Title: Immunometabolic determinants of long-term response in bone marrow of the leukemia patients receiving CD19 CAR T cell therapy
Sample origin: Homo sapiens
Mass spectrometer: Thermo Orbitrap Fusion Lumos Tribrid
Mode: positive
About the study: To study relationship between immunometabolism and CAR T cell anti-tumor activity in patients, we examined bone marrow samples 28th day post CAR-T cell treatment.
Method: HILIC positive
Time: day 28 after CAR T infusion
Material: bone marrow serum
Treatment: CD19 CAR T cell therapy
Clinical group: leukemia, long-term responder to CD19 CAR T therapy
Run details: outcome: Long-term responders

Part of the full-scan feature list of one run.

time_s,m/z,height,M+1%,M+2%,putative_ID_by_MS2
508,197.103,7.4e6,10,-,C8H13N4O2+
508,537.195,7.5e6,16,-,C16H40N2NaO12P2+
508,221.019,5.1e6,4,-,
508,448.143,3.7e6,18,-,
508,296.066,3.4e6,7,6,
509,280.092,1.1e8,9,1,
509,515.213,5.3e6,17,-,C16H41N2O12P2+
509,258.110,3.5e8,9,1,C8H21NO6P+
509,104.107,7.1e6,7,-,
509,184.073,2.7e6,-,-,C5H15NO4P+
510,147.076,2.4e8,6,1,Glutamine; C5H10N2O3 [M+H]+
510,130.050,1.6e8,0,1,
510,84.044,3.9e7,5,-,C4H6NO+
510,131.053,9.2e6,2,-,
510,101.071,3.4e6,-,-,C4H9N2O+
511,169.058,2.5e7,5,-,
511,151.048,2.6e6,6,-,
512,191.040,8.2e6,5,-,
512,359.091,3.0e6,11,-,
514,106.050,5.5e6,4,-,
515,290.160,2.9e6,14,-,C13H24NO6+
518,155.043,9.3e6,4,-,
518,177.025,4.4e6,5,-,
518,133.061,2.2e7,0,1,
518,365.105,4.8e6,13,3,
521,198.085,3.8e7,7,1,
521,176.103,3.3e7,6,1,Citrulline; C6H13N3O3 [M+H]+
521,159.076,1.8e7,7,1,
521,220.067,4.6e6,6,-,
526,276.144,3.0e6,12,-,
529,189.087,6.0e6,7,1,C7H13N2O4+
533,110.071,3.9e6,7,-,C5H8N3+
534,262.129,4.0e6,10,-,CAR 4:1;O2; C11H19NO6 [M+H]+
534,133.061,3.1e6,5,-,C4H9N2O3+
536,170.092,3.0e7,8,-,
537,156.077,5.0e7,7,-,histidine; C6H9N3O2 [M+H]+
537,110.071,1.1e7,5,-,C5H8N3+
537,148.060,1.6e8,0,1,
537,130.050,3.5e7,5,1,
537,84.044,2.4e7,5,-,C4H6NO+
537,149.064,9.6e6,14,-,
537,102.055,7.2e6,-,-,
537,170.042,5.0e6,5,-,
537,192.024,4.8e6,5,-,
539,203.150,3.0e7,9,-,C8H19N4O2+
541,272.018,3.5e6,8,36,
542,111.055,2.9e6,6,-,C5H7N2O+
543,355.012,1.5e7,11,57,
543,359.007,5.3e6,9,4,
543,134.045,4.1e6,5,-,Aspartic acid; C4H7NO4 [M+H]+
543,376.993,2.4e6,9,59,
544,188.176,2.9e6,10,-,
545,188.139,4.4e7,9,-,NIL; C8H17N3O2 [M+H]+
546,346.009,1.4e7,11,2,
548,175.144,6.0e6,8,-,N6;N6-Dimethyllysine; C8H18N2O2 [M+H]+
548,174.124,1.8e7,7,-,NIO; C7H15N3O2 [M+H]+
548,205.082,2.7e6,7,-,Glutamylglycine; C7H12N2O5 [M+H]+
549,187.071,2.8e6,7,-,C7H11N2O4+
549,161.128,4.9e7,0,-,N-Methyllysine; C7H16N2O2 [M+H]+
549,130.086,5.2e6,6,-,C6H12NO2+
549,162.132,3.7e6,5,-,
549,189.160,3.5e6,10,-,Nepsilon;nepsilon;nepsilon-trimethyllysine; C9H20N2O2 [M+H]+
549,84.081,3.3e6,5,-,
550,276.119,1.1e7,11,1,C10H18N3O6+
552,189.135,6.8e6,8,-,
555,606.141,2.1e7,23,75,
555,604.139,1.6e7,-,-,
555,605.140,1.5e7,-,-,
555,603.139,1.1e7,-,-,
556,175.119,6.3e7,7,-,Arginine; C6H14N4O2 [M+H]+
556,84.081,1.2e7,10,-,
556,282.058,2.1e6,10,-,C8H16N3O4S2+
557,147.113,1.0e8,7,-,
557,130.086,4.5e7,6,-,C6H12NO2+
557,129.102,2.1e6,6,11,
557,84.081,2.3e7,5,-,
558,102.091,4.3e6,6,-,C5H12NO+
560,115.087,1.2e7,6,-,C5H11N2O+
560,133.097,4.3e7,6,-,
560,116.071,4.1e7,6,-,C5H10NO2+
563,276.156,2.9e6,10,-,C11H21N3O5 [M+H]+
565,156.077,1.5e7,7,-,histidine; C6H9N3O2 [M+H]+
565,298.053,6.6e6,8,9,
565,110.071,3.2e6,6,-,C5H8N3+
565,320.035,2.5e6,8,9,
566,241.031,3.1e7,6,9,Cystine; C6H12N2O4S2 [M+H]+
567,263.013,4.3e6,7,9,
569,370.074,4.1e6,12,8,
571,427.095,2.1e6,15,8,
588,202.056,2.3e6,-,-,
589,184.046,1.1e7,10,15,
589,166.052,6.0e6,12,10,
589,165.051,5.8e7,2,14,
589,124.024,1.7e7,12,14,
589,142.035,1.5e7,12,14,
589,266.036,1.4e7,26,26,
589,284.047,9.3e6,24,27,
589,307.063,7.5e6,31,26,
589,183.062,3.1e6,11,13,
589,307.013,2.6e6,29,27,
589,267.048,2.4e6,26,-,
611,155.974,3.9e6,-,-,
612,158.012,4.1e6,5,1,
613,140.002,2.4e7,4,1,
613,181.029,1.3e7,7,1,
613,297.991,4.0e6,8,1,
613,200.023,5.0e6,6,2,
613,180.979,3.0e6,-,-,
637,199.001,3.9e6,7,-,
660,158.012,3.3e6,-,-,
660,297.991,2.3e6,-,-,
666,158.012,3.4e6,-,-,
676,235.181,6.6e6,-,-,C14H23N2O+
676,217.105,2.1e6,-,-,
677,158.012,2.7e6,-,-,
704,195.123,3.5e6,-,-,
